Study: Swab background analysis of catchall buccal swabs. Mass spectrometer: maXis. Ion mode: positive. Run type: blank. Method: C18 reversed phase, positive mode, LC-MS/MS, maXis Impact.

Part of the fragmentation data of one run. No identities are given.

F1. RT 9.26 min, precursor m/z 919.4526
BEGIN PEAKS
(103.076 12)
(104.081 6)
(126.082 3)
(133.084 5)
(147.050 3)
(147.102 10)
(148.108 5)
(151.085 4)
(191.125 3)
(200.862 3)
(211.050 3)
(222.142 3)
(251.070 3)
(257.086 3)
(265.121 3)
(265.169 4)
(281.045 4)
(297.047 3)
(297.141 3)
(297.187 3)
(299.059 4)
(306.166 3)
(319.192 4)
(330.130 3)
(355.078 3)
(451.256 3)
(655.345 3)
(837.945 3)
(861.468 3)
(861.905 3)
(865.429 3)
(875.417 3)
(916.504 4)
(917.498 4)
(917.568 4)
(919.451 100)
END PEAKS

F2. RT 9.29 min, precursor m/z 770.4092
BEGIN PEAKS
(103.075 100)
(104.079 11)
(117.089 10)
(147.046 19)
(147.101 23)
(148.104 11)
(151.085 35)
(173.094 24)
(189.098 12)
(191.125 14)
(195.113 25)
(207.034 12)
(210.105 10)
(217.125 16)
(223.065 10)
(225.046 19)
(235.157 12)
(299.062 12)
(309.278 12)
(341.026 10)
(355.073 14)
(356.071 11)
(357.065 9)
(389.218 11)
(407.225 9)
(433.240 12)
(451.248 11)
(521.301 9)
(539.300 10)
(583.320 10)
(628.351 10)
(641.341 12)
(759.378 10)
(770.403 19)
END PEAKS

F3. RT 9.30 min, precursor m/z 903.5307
BEGIN PEAKS
(103.075 27)
(133.088 13)
(147.051 9)
(147.101 14)
(151.020 7)
(177.113 6)
(189.093 6)
(191.075 6)
(191.132 6)
(197.135 7)
(220.073 6)
(225.044 8)
(231.126 6)
(249.087 7)
(252.058 6)
(289.039 6)
(291.230 13)
(299.072 6)
(326.072 7)
(360.046 6)
(363.195 8)
(398.217 9)
(399.221 7)
(407.217 6)
(455.222 6)
(495.274 8)
(671.290 6)
(808.489 6)
(823.400 6)
(838.014 8)
(845.773 8)
(846.760 6)
(847.057 6)
(900.433 11)
(900.752 6)
(903.530 100)
END PEAKS

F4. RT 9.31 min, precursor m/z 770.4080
BEGIN PEAKS
(89.061 19)
(103.077 100)
(129.070 15)
(147.049 18)
(147.101 58)
(151.085 39)
(159.099 11)
(162.103 14)
(173.098 48)
(177.114 18)
(191.127 16)
(210.107 11)
(221.064 11)
(221.085 12)
(221.133 11)
(225.040 11)
(233.053 11)
(285.013 15)
(300.058 11)
(301.060 11)
(344.974 11)
(355.069 30)
(356.061 17)
(363.193 15)
(389.206 19)
(407.224 18)
(451.247 22)
(495.276 15)
(583.335 17)
(584.334 14)
(627.351 22)
(715.342 12)
(729.367 12)
(766.960 13)
END PEAKS

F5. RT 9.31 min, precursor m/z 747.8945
BEGIN PEAKS
(103.075 100)
(115.077 14)
(117.091 12)
(124.084 18)
(129.070 20)
(133.089 12)
(147.048 19)
(147.100 20)
(148.104 19)
(149.045 16)
(151.085 48)
(159.104 16)
(168.109 13)
(173.100 43)
(187.105 13)
(191.073 21)
(191.126 19)
(195.109 22)
(217.126 12)
(225.044 18)
(279.177 14)
(281.047 15)
(285.012 12)
(290.156 14)
(299.060 15)
(355.068 30)
(363.199 24)
(407.220 12)
(451.246 22)
(477.256 21)
(495.278 22)
(496.283 14)
(583.327 13)
(730.318 13)
(744.835 15)
(746.355 18)
END PEAKS

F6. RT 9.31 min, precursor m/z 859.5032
BEGIN PEAKS
(103.076 16)
(104.077 4)
(113.057 4)
(124.080 4)
(129.091 4)
(134.095 4)
(147.040 5)
(147.103 7)
(173.105 4)
(191.086 4)
(212.103 4)
(247.200 6)
(249.079 4)
(270.989 3)
(275.141 5)
(281.046 4)
(284.815 3)
(292.232 5)
(295.138 4)
(309.278 4)
(317.190 4)
(319.177 3)
(355.068 4)
(357.067 5)
(359.204 4)
(391.704 4)
(393.063 4)
(400.987 5)
(407.220 6)
(478.355 4)
(495.269 4)
(496.271 4)
(540.316 3)
(787.724 4)
(857.401 5)
(859.503 100)
END PEAKS

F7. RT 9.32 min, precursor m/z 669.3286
BEGIN PEAKS
(87.043 8)
(103.077 16)
(123.088 11)
(134.088 8)
(163.120 8)
(173.092 15)
(175.065 8)
(182.129 9)
(187.165 9)
(191.132 8)
(204.069 10)
(237.091 8)
(267.177 8)
(281.104 8)
(295.121 9)
(304.068 8)
(309.276 21)
(329.264 8)
(345.181 10)
(345.772 8)
(386.273 8)
(415.227 11)
(509.240 10)
(540.308 10)
(554.299 9)
(646.201 8)
(665.954 8)
(667.453 8)
(669.326 100)
END PEAKS

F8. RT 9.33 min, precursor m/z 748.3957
BEGIN PEAKS
(102.067 11)
(103.021 19)
(103.075 100)
(104.080 12)
(117.090 9)
(118.071 12)
(129.069 11)
(133.089 11)
(147.047 16)
(147.101 38)
(149.042 16)
(151.085 47)
(163.064 11)
(168.104 10)
(173.099 21)
(177.112 10)
(191.073 12)
(191.129 21)
(195.112 13)
(233.116 10)
(281.054 12)
(285.010 16)
(299.064 16)
(301.059 11)
(309.279 21)
(355.066 14)
(389.206 12)
(407.224 11)
(433.241 10)
(521.292 10)
(583.323 10)
(715.343 15)
(716.361 12)
(728.351 13)
(746.494 12)
(748.386 11)
END PEAKS

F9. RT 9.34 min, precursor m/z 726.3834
BEGIN PEAKS
(103.076 100)
(133.085 16)
(145.068 15)
(147.048 28)
(147.102 50)
(149.046 13)
(151.086 35)
(173.097 18)
(189.095 22)
(191.130 16)
(207.086 11)
(225.042 16)
(249.077 14)
(282.047 13)
(299.062 19)
(300.060 11)
(334.179 13)
(355.070 28)
(356.072 17)
(357.066 12)
(399.092 12)
(407.220 13)
(451.251 19)
(495.283 18)
(539.302 16)
(685.361 11)
(685.425 17)
(687.357 12)
(720.446 15)
(722.815 11)
(723.490 17)
(723.992 20)
(724.494 18)
END PEAKS

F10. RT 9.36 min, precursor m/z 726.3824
BEGIN PEAKS
(103.075 100)
(104.078 8)
(133.088 9)
(145.069 9)
(147.048 30)
(147.102 40)
(149.047 13)
(151.085 31)
(159.103 8)
(167.059 7)
(168.105 7)
(173.096 28)
(189.096 13)
(191.075 9)
(191.127 27)
(207.029 7)
(235.152 8)
(239.096 9)
(299.061 7)
(323.096 7)
(355.073 8)
(363.195 8)
(389.210 8)
(433.234 7)
(451.245 8)
(477.262 8)
(495.274 7)
(539.296 11)
(685.357 7)
(715.356 9)
(717.345 7)
(723.487 7)
(726.393 14)
END PEAKS

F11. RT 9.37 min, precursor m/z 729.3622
BEGIN PEAKS
(89.062 5)
(103.075 29)
(104.079 5)
(147.047 8)
(147.099 12)
(151.084 10)
(167.055 5)
(173.096 13)
(181.078 4)
(191.079 4)
(249.078 5)
(299.059 4)
(319.173 5)
(389.211 5)
(407.224 4)
(416.676 5)
(451.250 5)
(495.277 5)
(641.338 8)
(649.324 5)
(685.363 4)
(685.430 5)
(701.315 5)
(716.349 4)
(726.406 4)
(727.377 6)
(727.431 6)
(729.363 100)
END PEAKS

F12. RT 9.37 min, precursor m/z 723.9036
BEGIN PEAKS
(89.058 11)
(103.075 100)
(104.079 13)
(117.090 10)
(129.071 12)
(133.087 10)
(145.071 9)
(147.047 21)
(147.101 49)
(149.044 18)
(151.085 39)
(163.060 11)
(167.055 14)
(173.098 18)
(177.114 9)
(189.094 11)
(191.074 12)
(191.122 15)
(225.041 18)
(226.045 10)
(235.099 11)
(249.077 14)
(285.008 12)
(299.064 14)
(309.283 10)
(355.070 33)
(356.068 10)
(363.195 9)
(389.214 9)
(397.119 11)
(407.227 11)
(451.246 10)
(495.271 10)
(641.335 10)
(685.349 12)
(721.836 11)
END PEAKS
